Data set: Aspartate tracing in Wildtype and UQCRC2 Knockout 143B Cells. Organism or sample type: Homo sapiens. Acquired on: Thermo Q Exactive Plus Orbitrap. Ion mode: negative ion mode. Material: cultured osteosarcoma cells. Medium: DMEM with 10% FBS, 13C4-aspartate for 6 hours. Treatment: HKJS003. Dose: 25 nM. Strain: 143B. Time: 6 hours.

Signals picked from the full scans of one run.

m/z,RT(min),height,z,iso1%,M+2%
105.018,12.48,3.7e4,-,-,-
161.893,12.48,3.6e4,-,-,-
88.002,12.48,3.3e4,-,-,-
116.932,12.48,3.3e4,-,-,-
151.075,12.48,3.0e4,-,-,-
140.034,12.48,2.4e4,-,-,-
234.871,12.50,2.1e5,-,-,-
239.871,12.50,1.5e5,-,-,-
242.872,12.50,1.4e5,-,-,-
115.919,12.50,2.7e4,-,-,-
185.090,12.50,2.4e4,-,-,-
136.890,12.53,2.3e5,-,-,-
141.091,12.53,2.2e5,-,-,-
121.051,12.53,1.1e5,-,-,-
118.040,12.53,9.8e4,-,-,-
105.044,12.53,6.9e4,-,-,-
133.051,12.53,6.3e4,-,-,-
160.891,12.53,5.6e4,-,-,-
187.061,12.53,4.2e4,-,-,-
255.246,12.53,4.2e4,-,-,-
132.899,12.53,3.8e4,-,-,-
164.894,12.53,3.7e4,-,-,-
136.995,12.53,3.3e4,-,-,-
156.102,12.53,3.1e4,-,-,-
243.081,12.53,2.5e4,-,-,-
265.044,12.53,3.7e4,-,-,-
265.057,12.55,8.2e4,-,-,-
125.899,12.55,5.3e4,-,-,-
144.065,12.55,3.3e4,-,-,-
313.185,12.55,2.7e4,-,-,-
98.023,12.58,2.1e5,-,-,-
170.081,12.58,4.1e4,-,-,-
133.086,12.58,3.1e4,-,-,-
122.043,12.58,2.7e4,-,-,-
179.055,12.60,2.9e4,-,-,-
90.922,12.60,2.4e4,-,-,-
175.024,12.62,2.5e4,-,-,-
128.070,12.62,2.4e4,-,-,-
110.023,12.65,2.1e5,-,-,-
203.088,12.65,7.6e4,-,-,-
127.014,12.65,3.5e4,-,-,-
137.096,12.65,3.3e4,-,-,-
78.965,12.65,2.7e4,-,-,-
172.969,12.65,2.6e4,-,-,-
83.024,12.67,1.9e5,-,-,-
145.050,12.67,1.4e5,-,-,-
148.050,12.67,1.2e5,-,-,-
122.035,12.67,1.1e5,-,-,-
91.029,12.67,1.0e5,-,-,-
136.050,12.67,1.0e5,-,-,-
134.035,12.67,9.8e4,-,-,-
130.040,12.67,9.1e4,-,-,-
92.024,12.67,8.6e4,-,-,-
163.061,12.67,8.3e4,-,-,-
118.040,12.67,8.2e4,-,-,-
124.050,12.67,6.5e4,-,-,-
107.024,12.67,6.4e4,-,-,-
150.066,12.67,5.9e4,-,-,-
99.018,12.67,4.7e4,-,-,-
81.044,12.67,4.7e4,-,-,-
162.066,12.67,4.4e4,-,-,-
186.077,12.67,4.3e4,-,-,-
127.050,12.67,3.6e4,-,-,-
184.097,12.67,3.4e4,-,-,-
97.039,12.67,3.4e4,-,-,-
126.055,12.67,3.1e4,-,-,-
180.957,12.67,2.8e4,-,-,-
99.080,12.67,2.5e4,-,-,-
122.043,12.67,2.4e4,-,-,-
441.943,12.70,4.4e4,-,-,-
196.060,12.70,4.3e4,-,-,-
130.058,12.70,2.4e4,-,-,-
461.990,12.70,3.5e4,-,-,-
322.067,12.72,8.4e4,-,-,-
342.031,12.72,4.7e4,-,-,-
108.020,12.72,3.8e4,-,-,-
118.008,12.72,3.0e4,-,-,-
143.034,12.72,2.9e4,-,-,-
134.959,12.72,2.7e4,-,-,-
324.075,12.73,1.5e5,1,17,-
241.054,12.73,8.1e4,1,14,-
443.941,12.73,3.1e4,-,-,-
216.050,12.75,8.5e4,-,-,-
447.941,12.75,7.4e4,-,-,-
323.072,12.75,6.1e4,-,-,-
172.060,12.75,5.5e4,-,-,-
444.942,12.75,4.6e4,-,-,-
144.055,12.75,4.1e4,-,-,-
364.026,12.75,3.8e4,-,-,-
424.000,12.75,3.6e4,-,-,-
417.993,12.75,3.3e4,-,-,-
228.088,12.75,2.9e4,-,-,-
449.943,12.75,2.7e4,-,-,-
126.091,12.75,2.5e4,-,-,-
663.114,12.75,3.4e4,-,-,-
243.061,12.75,2.7e4,-,-,-
306.065,12.77,1.2e5,1,16,-
284.041,12.77,7.8e4,-,-,-
157.128,12.77,7.1e4,-,-,-
157.115,12.77,7.0e4,-,-,-
